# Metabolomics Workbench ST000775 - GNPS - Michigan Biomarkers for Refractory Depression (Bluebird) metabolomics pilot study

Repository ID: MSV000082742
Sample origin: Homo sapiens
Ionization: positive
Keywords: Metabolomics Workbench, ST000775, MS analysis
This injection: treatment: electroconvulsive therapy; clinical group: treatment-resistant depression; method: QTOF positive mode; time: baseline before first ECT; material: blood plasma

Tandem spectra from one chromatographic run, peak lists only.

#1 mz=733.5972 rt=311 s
Peak m/z  RelativeIntensity
733.595  1191
675.545  9999
184.074  3479

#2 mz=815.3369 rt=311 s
Peak m/z  RelativeIntensity
815.336  9999
797.531  666
797.039  884
621.051  1938
603.050  827
603.026  1819
564.344  2336
427.015  1225
219.173  1007
195.036  9096

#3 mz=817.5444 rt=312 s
Peak m/z  RelativeIntensity
757.531  2083
744.462  2615
713.487  3674
697.530  1964
688.392  9999
632.338  2894
503.289  4118
444.216  1766
219.175  4420
184.073  2158

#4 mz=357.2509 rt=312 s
Peak m/z  RelativeIntensity
357.250  9999
348.242  1708
340.353  2363
294.204  799
264.262  1420
236.234  1611
222.015  1041
162.949  5927
118.921  1143
59.066  1388

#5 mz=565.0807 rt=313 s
Peak m/z  RelativeIntensity
565.076  788
371.055  9999
329.009  1159
311.001  427
195.036  2724

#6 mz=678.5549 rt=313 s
Peak m/z  RelativeIntensity
678.548  9999
660.538  182
187.079  134
186.078  1110
185.076  1174
184.073  3296

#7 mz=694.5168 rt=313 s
Peak m/z  RelativeIntensity
694.520  9999
664.980  1500
654.434  461
579.534  6596
492.481  1260
474.470  807

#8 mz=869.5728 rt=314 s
Peak m/z  RelativeIntensity
869.572  1866
675.542  9999
184.073  1846

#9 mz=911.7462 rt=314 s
Peak m/z  RelativeIntensity
911.754  9135
894.730  3982
599.436  9999
349.263  476
291.210  412
233.176  739
175.136  687

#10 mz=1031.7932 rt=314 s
Peak m/z  RelativeIntensity
1031.779  9999
1014.672  486
837.507  221
769.493  635
698.525  1614
694.511  402
341.265  987

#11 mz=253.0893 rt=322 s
Peak m/z  RelativeIntensity
253.089  1163
195.036  9999
134.978  690
116.968  6567
59.063  4130

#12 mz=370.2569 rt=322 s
Peak m/z  RelativeIntensity
370.257  9999
361.254  2885
353.352  733
262.259  1632
262.244  526
243.911  406
222.020  2076
162.948  3415
118.922  517
86.099  483

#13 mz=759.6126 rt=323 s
Peak m/z  RelativeIntensity
701.559  9999
184.073  2732

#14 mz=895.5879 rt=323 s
Peak m/z  RelativeIntensity
895.584  1976
701.558  9999
184.073  1590

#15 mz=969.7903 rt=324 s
Peak m/z  RelativeIntensity
969.793  8319
952.806  675
952.762  2644
657.479  9999
291.219  549
233.175  610
175.134  720

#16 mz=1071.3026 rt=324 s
Peak m/z  RelativeIntensity
1071.306  9999
1009.617  254
1009.456  1695
724.556  323
723.543  951
721.049  1398
721.028  358
720.527  1200
621.061  499
86.099  149

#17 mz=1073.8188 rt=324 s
Peak m/z  RelativeIntensity
1073.824  1022
1011.412  496
879.518  925
725.543  1050
724.561  700
724.540  875
723.542  9999
664.463  3115
540.472  1360

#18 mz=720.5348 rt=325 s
Peak m/z  RelativeIntensity
720.535  4894
621.347  9999
500.475  544
184.072  712
100.112  737

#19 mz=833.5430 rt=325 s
Peak m/z  RelativeIntensity
833.552  9999
799.514  449
648.326  381
564.341  1405
346.177  532
235.170  823
219.175  3254
217.158  586
184.076  337
179.106  985

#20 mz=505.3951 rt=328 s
Peak m/z  RelativeIntensity
503.783  704
447.408  2654
447.339  884
445.384  882
445.356  3695
427.353  2538
195.033  3064
167.073  1081
116.965  1497
59.063  9999

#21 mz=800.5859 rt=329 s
Peak m/z  RelativeIntensity
783.617  1035
741.449  9999
617.455  8446
595.470  1000
516.360  997
515.358  517
184.073  2997

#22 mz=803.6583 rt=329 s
Peak m/z  RelativeIntensity
803.659  9999
786.500  1077
744.471  433
744.448  125
704.518  551
620.465  332
568.340  236
350.170  348
219.175  155
184.074  2690

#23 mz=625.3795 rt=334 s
Peak m/z  RelativeIntensity
625.381  6777
431.116  413
237.083  1380
195.057  718
195.036  9999
116.968  1164

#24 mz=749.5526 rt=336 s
Peak m/z  RelativeIntensity
749.551  9999
747.121  109
691.569  580
690.480  2242
566.492  1782
184.072  447
146.985  105

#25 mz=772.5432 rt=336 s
Peak m/z  RelativeIntensity
772.547  9999
754.602  81
712.543  1189
711.548  127
653.507  75
653.471  197
184.073  1354

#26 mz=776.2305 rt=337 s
Peak m/z  RelativeIntensity
776.224  9999
741.194  1363
717.449  2885
593.451  2101
445.120  1782
429.093  1929
371.102  3657
355.071  3587
341.020  1272
281.052  1540

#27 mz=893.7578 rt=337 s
Peak m/z  RelativeIntensity
876.564  4282
753.546  439
616.528  9999
615.523  5654
614.536  2783
614.508  1665
613.513  1673
447.389  761
429.375  8730
327.292  475

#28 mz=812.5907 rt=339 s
Peak m/z  RelativeIntensity
812.587  2580
754.536  9999
184.073  1525

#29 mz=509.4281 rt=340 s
Peak m/z  RelativeIntensity
509.427  9999
492.292  3540
451.395  4116
451.373  5297
449.009  4016
446.389  1265
409.335  1614
390.956  1183
315.217  1063
59.062  4389

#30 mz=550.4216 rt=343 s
Peak m/z  RelativeIntensity
550.421  9999
532.423  375
532.396  456
507.350  458
396.407  891
378.413  2622
361.267  232
203.173  290
195.045  341
165.089  209

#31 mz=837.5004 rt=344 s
Peak m/z  RelativeIntensity
837.506  9999
793.495  436
779.547  1462
752.516  3972
693.450  1210
652.539  435
643.292  798
577.519  7641
569.456  597
184.075  679

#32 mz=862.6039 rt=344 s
Peak m/z  RelativeIntensity
862.593  2367
804.551  9999
184.073  1080

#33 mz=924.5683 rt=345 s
Peak m/z  RelativeIntensity
924.563  2893
730.534  9999
184.073  1097

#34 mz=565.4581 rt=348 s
Peak m/z  RelativeIntensity
565.455  3359
489.398  2724
429.371  699
371.054  9999
329.009  1878
311.001  523
195.036  3891
116.967  559
59.063  953

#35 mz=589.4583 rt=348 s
Peak m/z  RelativeIntensity
589.455  9999
572.421  1915
554.424  193
533.346  379
526.409  565
447.393  260
429.405  340
429.364  936
395.069  856
59.062  1178

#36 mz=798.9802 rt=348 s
Peak m/z  RelativeIntensity
780.535  3485
605.423  445
605.112  668
605.091  445
605.064  4230
587.044  1425
411.046  9999
311.293  479
217.019  4599
184.077  3455

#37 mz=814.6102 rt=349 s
Peak m/z  RelativeIntensity
814.601  1936
756.552  9999
184.074  1532

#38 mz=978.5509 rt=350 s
Peak m/z  RelativeIntensity
978.562  9481
784.568  2152
783.559  448
195.036  9999
116.975  496

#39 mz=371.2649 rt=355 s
Peak m/z  RelativeIntensity
371.267  9999
362.259  2910
354.370  598
329.014  518
264.266  1961
248.250  400
195.036  2147
162.947  1992
118.921  658
116.969  1261

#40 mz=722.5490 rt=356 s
Peak m/z  RelativeIntensity
722.550  9999
697.493  136
693.534  211
693.008  1016
682.448  354
652.427  98
520.512  821
502.504  692
280.264  174
184.073  179

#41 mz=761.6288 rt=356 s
Peak m/z  RelativeIntensity
761.625  1389
703.574  9999
184.074  3022

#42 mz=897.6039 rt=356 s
Peak m/z  RelativeIntensity
897.601  1832
703.573  9999
184.073  1987

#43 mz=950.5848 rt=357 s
Peak m/z  RelativeIntensity
950.582  2556
756.554  9999
184.073  1277

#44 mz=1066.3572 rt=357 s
Peak m/z  RelativeIntensity
1066.342  4834
727.561  751
726.559  3432
726.531  890
725.552  7641
704.569  6161
703.573  9999
667.452  586
666.483  799
184.073  2644

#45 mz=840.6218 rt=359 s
Peak m/z  RelativeIntensity
840.620  1332
782.567  9999
184.074  1263

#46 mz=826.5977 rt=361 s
Peak m/z  RelativeIntensity
826.594  5375
768.551  9999
184.074  1572

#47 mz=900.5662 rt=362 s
Peak m/z  RelativeIntensity
900.565  2614
706.538  9999
184.073  1166

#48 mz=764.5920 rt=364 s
Peak m/z  RelativeIntensity
706.536  9999
623.503  6508
337.274  594
184.074  2951

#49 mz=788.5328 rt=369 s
Peak m/z  RelativeIntensity
788.537  9999
730.589  1304
730.535  280
728.567  388
660.413  291
647.492  258
603.533  1599
550.330  309
478.332  612
184.073  1016

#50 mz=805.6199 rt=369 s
Peak m/z  RelativeIntensity
787.597  445
782.570  2388
746.480  3562
745.493  516
622.489  3614
621.485  927
600.511  533
184.073  9999

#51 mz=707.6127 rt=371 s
Peak m/z  RelativeIntensity
186.077  967
185.077  2879
184.074  9999

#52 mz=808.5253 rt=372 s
Peak m/z  RelativeIntensity
805.987  1333
186.078  1716
185.077  4075
184.074  9999
125.000  576

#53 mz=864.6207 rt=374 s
Peak m/z  RelativeIntensity
864.622  1503
806.569  9999
184.074  1183

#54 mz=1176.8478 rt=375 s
Peak m/z  RelativeIntensity
1176.857  5307
807.569  2773
806.570  1961
788.578  3037
783.572  7944
782.608  2142
782.568  9999
781.561  1889
759.567  2359
758.557  4799

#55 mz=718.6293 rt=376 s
Peak m/z  RelativeIntensity
716.290  440
700.583  811
185.076  3033
184.073  9999
125.000  406

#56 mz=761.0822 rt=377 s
Peak m/z  RelativeIntensity
186.077  1718
185.076  3519
184.073  9999
124.999  469

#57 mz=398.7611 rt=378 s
Peak m/z  RelativeIntensity
398.765  2209
337.206  1016
319.194  9999
295.198  658

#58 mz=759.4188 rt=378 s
Peak m/z  RelativeIntensity
757.140  1963
497.343  553
496.340  476
185.075  3580
184.963  644
184.851  564
184.073  9999
125.000  1147
86.098  477

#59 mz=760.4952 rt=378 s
Peak m/z  RelativeIntensity
758.139  1420
186.078  3183
185.076  5332
184.074  9999
125.000  786

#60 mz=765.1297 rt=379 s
Peak m/z  RelativeIntensity
624.504  5419
623.501  2463
580.537  9999
579.533  5751
